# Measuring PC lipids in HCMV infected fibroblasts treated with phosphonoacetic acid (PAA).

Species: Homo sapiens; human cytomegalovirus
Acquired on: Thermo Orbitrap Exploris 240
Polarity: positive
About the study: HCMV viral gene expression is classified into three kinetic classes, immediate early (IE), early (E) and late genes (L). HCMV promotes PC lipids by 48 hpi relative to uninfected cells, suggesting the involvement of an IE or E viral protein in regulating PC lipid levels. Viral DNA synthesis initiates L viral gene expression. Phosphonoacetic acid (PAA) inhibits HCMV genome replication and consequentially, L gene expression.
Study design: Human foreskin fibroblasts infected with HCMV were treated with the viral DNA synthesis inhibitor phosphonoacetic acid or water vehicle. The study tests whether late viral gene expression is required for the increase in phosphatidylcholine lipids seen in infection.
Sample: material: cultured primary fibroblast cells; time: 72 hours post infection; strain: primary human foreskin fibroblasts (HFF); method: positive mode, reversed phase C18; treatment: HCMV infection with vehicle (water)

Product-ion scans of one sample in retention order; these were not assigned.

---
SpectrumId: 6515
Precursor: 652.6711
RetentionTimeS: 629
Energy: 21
peak_mz: [88.1120, 121.8555, 127.8262, 188.7733, 399.2715, 565.5639, 652.6698]
y: [100, 7, 7, 7, 8, 16, 34]

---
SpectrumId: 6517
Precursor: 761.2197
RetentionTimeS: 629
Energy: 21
peak_mz: [80.9478, 158.1869, 158.9642, 184.0734, 184.9101, 185.0773, 281.0505, 299.0638, 300.0611, 352.8978, 431.0868, 717.0237, 748.4590, 756.2845, 761.2205]
y: [4, 2, 3, 100, 2, 6, 3, 3, 3, 4, 3, 3, 2, 3, 34]

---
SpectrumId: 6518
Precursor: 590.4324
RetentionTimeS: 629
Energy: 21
peak_mz: [62.9667, 97.8644, 102.1277, 106.1229, 201.0693, 205.0037, 307.8938, 370.9442, 520.6458, 590.4324]
y: [19, 17, 100, 20, 23, 22, 21, 23, 21, 30]

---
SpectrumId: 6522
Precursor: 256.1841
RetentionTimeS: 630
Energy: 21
peak_mz: [88.0757, 102.0913, 125.1074, 194.0092, 256.1841]
y: [1, 1, 1, 6, 100]

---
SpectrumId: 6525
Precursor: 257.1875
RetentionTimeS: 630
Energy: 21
peak_mz: [51.0460, 68.0421, 130.1378, 195.0128, 196.0040, 203.0859, 257.1877]
y: [1, 1, 1, 3, 2, 6, 100]

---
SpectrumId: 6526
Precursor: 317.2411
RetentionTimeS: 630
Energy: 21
peak_mz: [64.9776, 72.9599, 102.1276, 189.8196, 202.8463, 203.0857]
y: [10, 11, 100, 11, 10, 54]

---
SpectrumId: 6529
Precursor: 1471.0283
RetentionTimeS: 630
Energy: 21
peak_mz: [211.8905, 240.1450, 339.2866, 405.9811, 427.7530, 575.5028, 599.5024, 601.5171, 603.5323, 627.5336, 878.4359, 1059.1423, 1453.2534, 1454.0026]
y: [28, 24, 31, 26, 31, 98, 60, 100, 74, 78, 30, 27, 34, 70]

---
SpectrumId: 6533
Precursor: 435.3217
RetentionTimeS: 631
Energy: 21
peak_mz: [52.4477, 68.6892, 103.2172, 105.6070, 106.6537, 110.6720, 137.7534, 181.7342, 190.5732, 222.3783, 335.5056, 435.3263]
y: [31, 32, 31, 36, 31, 34, 34, 32, 34, 35, 34, 100]

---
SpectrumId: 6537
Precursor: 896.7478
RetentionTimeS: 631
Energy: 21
peak_mz: [102.1276, 158.9639, 179.0224, 184.0730, 207.9983, 283.3305, 356.3647, 425.2462, 482.7947, 494.6519, 696.3057, 896.7390]
y: [100, 14, 14, 18, 14, 13, 13, 12, 12, 13, 13, 26]

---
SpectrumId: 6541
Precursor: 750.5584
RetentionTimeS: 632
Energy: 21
peak_mz: [88.1120, 750.5584]
y: [100, 58]

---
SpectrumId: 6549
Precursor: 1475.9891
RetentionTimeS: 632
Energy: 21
peak_mz: [274.9695, 278.9397, 296.9502, 318.1629, 376.8527, 418.7162, 555.5510, 575.5017, 599.5027, 601.5168, 603.5324, 604.5325, 849.4540, 871.4443, 872.4482, 873.4609, 882.4646, 899.4863, 900.4831, 901.4857, 959.5526, 1157.8223, 1227.2800, 1475.9824]
y: [11, 6, 4, 2, 2, 3, 2, 9, 3, 3, 4, 3, 3, 3, 6, 3, 3, 3, 5, 5, 2, 2, 2, 100]

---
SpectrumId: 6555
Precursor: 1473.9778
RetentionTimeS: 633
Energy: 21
peak_mz: [176.8121, 198.9737, 235.0109, 265.2520, 278.9405, 296.9508, 527.8407, 543.7031, 575.5033, 603.5339, 604.5349, 745.4720, 853.4362, 871.4473, 881.4633, 899.4796, 900.4806, 918.6211, 1017.9202, 1210.1096, 1473.9720]
y: [1, 1, 1, 2, 7, 6, 1, 1, 8, 7, 1, 2, 6, 11, 8, 14, 2, 1, 1, 1, 100]

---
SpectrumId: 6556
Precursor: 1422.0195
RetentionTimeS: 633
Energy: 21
peak_mz: [149.8470, 166.7944, 549.4883, 575.5026, 577.5180, 578.5214, 603.5386, 614.6267, 872.6340, 1135.5488, 1391.3174, 1404.9915]
y: [34, 33, 53, 100, 69, 97, 44, 35, 41, 47, 48, 58]

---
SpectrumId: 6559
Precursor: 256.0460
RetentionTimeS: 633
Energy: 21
peak_mz: [88.0757, 125.1072, 194.0093, 256.0461]
y: [8, 8, 70, 100]

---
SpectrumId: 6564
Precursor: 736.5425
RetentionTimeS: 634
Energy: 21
peak_mz: [184.8408, 249.1157, 495.2658, 551.3284, 607.3875, 625.0394, 663.4547, 736.5427]
y: [3, 3, 4, 8, 12, 3, 12, 100]

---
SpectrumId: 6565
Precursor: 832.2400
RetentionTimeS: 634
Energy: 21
peak_mz: [107.9301, 158.9643, 170.1903, 184.0739, 221.0848, 236.7541, 239.0951, 266.2143, 281.0522, 288.7299, 299.0602, 317.7213, 355.0704, 356.0724, 361.6875, 403.3270, 504.1090, 551.1648, 826.5399]
y: [16, 24, 38, 41, 30, 18, 20, 19, 27, 19, 21, 18, 100, 36, 18, 19, 21, 24, 20]

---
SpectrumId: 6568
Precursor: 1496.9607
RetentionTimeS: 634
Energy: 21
peak_mz: [228.0795, 427.3625, 429.2027, 575.5057, 601.5157, 744.6987, 853.4407, 871.9649, 875.4193, 876.4220, 903.4512, 904.4495, 1214.6996, 1242.7397, 1299.5826, 1345.1388, 1496.9586]
y: [1, 1, 1, 1, 2, 1, 1, 1, 7, 7, 6, 5, 2, 2, 1, 1, 100]

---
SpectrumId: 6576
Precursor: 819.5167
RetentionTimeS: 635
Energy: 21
peak_mz: [88.9409, 156.1751, 257.2391, 343.0204, 429.2425, 520.0646, 670.2563, 684.0342]
y: [64, 100, 75, 62, 64, 74, 65, 74]

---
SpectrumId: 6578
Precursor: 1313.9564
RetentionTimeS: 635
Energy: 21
peak_mz: [329.4924, 362.5881, 442.4325, 786.6405]
y: [96, 94, 100, 97]

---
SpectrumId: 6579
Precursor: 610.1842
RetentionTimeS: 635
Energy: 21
peak_mz: [74.0964, 146.0342, 187.9785, 239.0955, 280.2776, 293.8320, 299.0622, 355.0695, 415.0353, 537.5352, 587.0823, 610.1827]
y: [15, 11, 10, 21, 10, 10, 23, 87, 12, 17, 10, 100]

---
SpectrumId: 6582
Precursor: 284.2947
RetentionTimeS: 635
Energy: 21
peak_mz: [203.0851, 284.2946]
y: [1, 100]

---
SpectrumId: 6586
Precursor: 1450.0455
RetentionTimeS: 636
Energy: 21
peak_mz: [150.0489, 203.0855, 256.2461, 274.9692, 322.3486, 443.0329, 567.1416, 575.5046, 576.5044, 577.5120, 601.5224, 604.5338, 605.5402, 691.8925, 875.4791, 1393.4581, 1433.0203]
y: [16, 100, 20, 40, 18, 18, 21, 48, 52, 27, 27, 32, 34, 19, 33, 24, 28]

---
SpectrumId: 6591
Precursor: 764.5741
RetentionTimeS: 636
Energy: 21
peak_mz: [102.1277, 764.5745]
y: [100, 41]

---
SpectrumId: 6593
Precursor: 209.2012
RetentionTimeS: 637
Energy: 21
peak_mz: [149.0233, 167.0338, 209.2010]
y: [5, 1, 100]

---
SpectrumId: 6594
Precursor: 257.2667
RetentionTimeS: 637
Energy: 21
peak_mz: [54.0030, 194.0092, 195.0126, 196.0059, 223.0306, 257.2668]
y: [1, 1, 3, 1, 1, 100]

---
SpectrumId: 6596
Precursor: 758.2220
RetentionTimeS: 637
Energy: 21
peak_mz: [102.1075, 123.0840, 149.0449, 184.0733, 216.0897, 221.0849, 225.0430, 239.0947, 281.0515, 299.0616, 341.0181, 355.0697, 359.0284, 415.0364, 429.0878, 442.8889, 503.1076, 758.2216]
y: [2, 2, 9, 17, 3, 8, 6, 6, 11, 30, 11, 9, 17, 14, 9, 3, 11, 100]

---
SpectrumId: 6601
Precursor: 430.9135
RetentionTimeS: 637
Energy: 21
peak_mz: [51.9929, 60.0808, 64.9775, 68.9079, 76.0060, 93.1179, 98.9841, 158.9639, 308.9222, 311.2944, 430.9147]
y: [4, 12, 11, 4, 3, 3, 6, 100, 4, 4, 16]

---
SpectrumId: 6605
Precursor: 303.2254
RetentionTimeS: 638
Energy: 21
peak_mz: [58.9237, 102.1277, 141.8766, 158.9662, 208.2492, 280.8166]
y: [8, 100, 11, 9, 8, 10]

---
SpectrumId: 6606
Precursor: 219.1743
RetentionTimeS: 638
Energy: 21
peak_mz: [151.1404, 177.0903, 203.0854, 219.1743]
y: [2, 3, 9, 100]

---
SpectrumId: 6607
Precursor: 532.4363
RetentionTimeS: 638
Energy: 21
peak_mz: [122.1288, 142.1226, 196.9407, 197.2485, 228.2912, 469.6558, 476.7256, 500.1116]
y: [30, 100, 34, 32, 32, 32, 30, 32]

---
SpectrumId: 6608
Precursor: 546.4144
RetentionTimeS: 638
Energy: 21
peak_mz: [65.8909, 71.0574, 72.0002, 92.1034, 156.1381, 192.2051, 216.0367, 436.9968, 439.9286]
y: [57, 54, 58, 49, 100, 52, 50, 65, 51]

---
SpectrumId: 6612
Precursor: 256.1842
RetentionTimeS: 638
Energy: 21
peak_mz: [88.0757, 102.0913, 125.1075, 194.0092, 256.1841]
y: [1, 1, 1, 6, 100]

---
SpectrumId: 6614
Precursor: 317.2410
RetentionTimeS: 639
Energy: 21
peak_mz: [102.1277, 129.9204, 150.8820, 299.1622]
y: [100, 11, 12, 14]

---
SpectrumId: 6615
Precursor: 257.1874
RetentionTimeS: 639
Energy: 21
peak_mz: [56.0512, 92.9368, 195.0128, 257.1875]
y: [1, 1, 4, 100]

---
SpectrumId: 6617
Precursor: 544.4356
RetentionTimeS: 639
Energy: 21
peak_mz: [90.9632, 113.9711, 153.0422, 165.7956, 227.0835, 467.1262]
y: [58, 56, 58, 64, 100, 61]

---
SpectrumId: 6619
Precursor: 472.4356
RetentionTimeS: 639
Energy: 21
peak_mz: [54.9402, 63.0126, 86.0256, 92.8999, 96.8862, 102.1277, 124.8506, 231.1708, 302.7063, 415.4275]
y: [42, 45, 44, 45, 37, 100, 40, 48, 60, 54]

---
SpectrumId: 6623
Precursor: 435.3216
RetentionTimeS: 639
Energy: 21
peak_mz: [53.9176, 64.9775, 91.0356, 98.9841, 107.8788, 234.0656, 255.1555, 435.3257]
y: [20, 18, 21, 19, 18, 20, 23, 100]

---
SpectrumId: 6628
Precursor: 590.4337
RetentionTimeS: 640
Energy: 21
peak_mz: [102.1277, 160.8981, 331.4047, 590.4285]
y: [100, 14, 20, 34]

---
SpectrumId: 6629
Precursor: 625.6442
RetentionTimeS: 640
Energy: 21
peak_mz: [88.1121, 89.1156, 156.8962, 200.9123, 221.0860, 352.8974, 457.1948, 465.5000, 492.4345, 513.2568, 610.2391, 625.6381]
y: [100, 26, 23, 21, 28, 28, 34, 23, 23, 58, 23, 97]

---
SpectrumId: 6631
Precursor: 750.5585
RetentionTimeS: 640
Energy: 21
peak_mz: [88.1120, 750.5581]
y: [100, 52]
